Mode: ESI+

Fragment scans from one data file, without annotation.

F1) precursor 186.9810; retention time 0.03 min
163.9651 1000

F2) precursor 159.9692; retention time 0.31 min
113.9637 999,
141.9587 923,
159.9694 1000

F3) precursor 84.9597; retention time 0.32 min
68.0243 537,
84.9597 1000

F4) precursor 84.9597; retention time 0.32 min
56.9648 425,
84.9597 1000

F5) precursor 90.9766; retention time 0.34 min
72.9372 373,
90.9766 1000

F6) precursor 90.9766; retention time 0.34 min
72.9372 61,
90.9767 1000

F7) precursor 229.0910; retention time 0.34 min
62.9817 31,
90.9766 36,
166.0613 165,
184.0718 89,
229.0912 1000

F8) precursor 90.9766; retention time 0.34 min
72.9372 44,
90.9767 1000

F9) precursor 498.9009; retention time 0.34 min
498.9009 1000

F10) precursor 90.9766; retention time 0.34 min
72.9371 81,
90.9767 1000

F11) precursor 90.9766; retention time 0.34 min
72.9372 65,
90.9767 1000

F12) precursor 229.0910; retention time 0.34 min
166.0613 156,
184.0719 95,
229.0912 1000

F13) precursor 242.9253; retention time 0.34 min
90.9766 120,
94.0620 20,
155.1270 24,
158.9641 68,
175.1189 23,
185.1272 155,
202.0777 1000,
203.0810 132,
203.0857 39,
209.0727 76,
211.0883 98,
216.9226 37,
226.9514 251,
229.0910 24,
242.9253 33

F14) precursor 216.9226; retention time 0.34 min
216.9226 1000

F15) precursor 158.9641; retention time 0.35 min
90.9767 1000,
158.9642 26

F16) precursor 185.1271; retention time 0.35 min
64.0501 380,
75.0756 1000,
116.9719 285,
185.1281 463

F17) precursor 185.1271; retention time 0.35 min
64.0501 391,
75.0756 1000,
116.9720 393,
185.1279 510

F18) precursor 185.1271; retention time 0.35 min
64.0501 410,
75.0756 1000,
77.0912 49,
120.0948 35,
122.0844 231,
138.1054 113,
167.1030 58,
185.1274 650

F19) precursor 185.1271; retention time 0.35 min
64.0501 402,
75.0756 1000,
77.0913 51,
116.9720 39,
120.0945 35,
122.0845 233,
138.1054 106,
167.1031 61,
185.1275 566

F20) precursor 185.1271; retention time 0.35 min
64.0501 390,
75.0756 1000,
122.0845 212,
138.1055 114,
185.1278 623

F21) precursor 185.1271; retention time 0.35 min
64.0501 408,
75.0756 1000,
122.0845 208,
185.1279 620

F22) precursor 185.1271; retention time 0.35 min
64.0501 381,
75.0756 1000,
116.9719 247,
185.1279 496

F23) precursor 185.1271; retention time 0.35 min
64.0501 380,
75.0756 1000,
116.9719 391,
185.1276 540

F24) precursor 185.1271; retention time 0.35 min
75.0756 1000

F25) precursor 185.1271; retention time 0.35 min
93.0586 10,
94.0620 334,
155.1270 126,
185.1272 1000

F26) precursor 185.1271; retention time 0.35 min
64.0501 221,
75.0756 231,
77.0911 17,
120.0950 19,
122.0844 179,
138.1053 71,
167.1028 64,
185.1276 1000

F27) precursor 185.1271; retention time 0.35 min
64.0501 224,
75.0756 235,
77.0913 16,
120.0951 16,
122.0845 154,
138.1055 63,
167.1028 68,
185.1275 1000

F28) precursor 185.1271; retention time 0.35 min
64.0501 222,
75.0756 242,
122.0845 175,
138.1057 74,
167.1031 61,
185.1279 1000

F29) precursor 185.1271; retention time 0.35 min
64.0501 250,
75.0757 263,
122.0845 185,
185.1281 1000

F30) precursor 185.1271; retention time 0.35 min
64.0501 221,
75.0756 255,
122.0845 188,
161.9696 185,
185.1281 1000

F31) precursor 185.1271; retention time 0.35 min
64.0501 249,
75.0756 265,
161.9696 291,
185.1280 1000

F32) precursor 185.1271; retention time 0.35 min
161.9697 381,
185.1277 1000

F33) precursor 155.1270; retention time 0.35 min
60.0566 216,
90.0946 1000,
109.0633 478,
137.1036 938,
138.0486 339,
155.1272 662

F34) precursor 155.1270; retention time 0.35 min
90.0946 1000,
137.1036 930,
155.1271 584

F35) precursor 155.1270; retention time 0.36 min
90.0946 1000,
137.1036 268,
155.1271 90

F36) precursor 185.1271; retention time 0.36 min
64.0501 209,
75.0756 225,
120.0949 15,
122.0844 167,
138.1056 68,
167.1027 60,
185.1275 1000

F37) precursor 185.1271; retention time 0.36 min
64.0501 234,
75.0756 239,
122.0845 169,
138.1054 72,
161.9697 31,
167.1026 58,
185.1278 1000

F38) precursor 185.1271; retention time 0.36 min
64.0501 215,
75.0757 220,
122.0845 171,
138.1055 59,
167.1032 64,
185.1279 1000

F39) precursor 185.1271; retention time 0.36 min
64.0501 257,
75.0756 246,
122.0845 181,
185.1281 1000

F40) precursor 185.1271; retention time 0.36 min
64.0501 232,
75.0756 259,
122.0844 189,
185.1281 1000
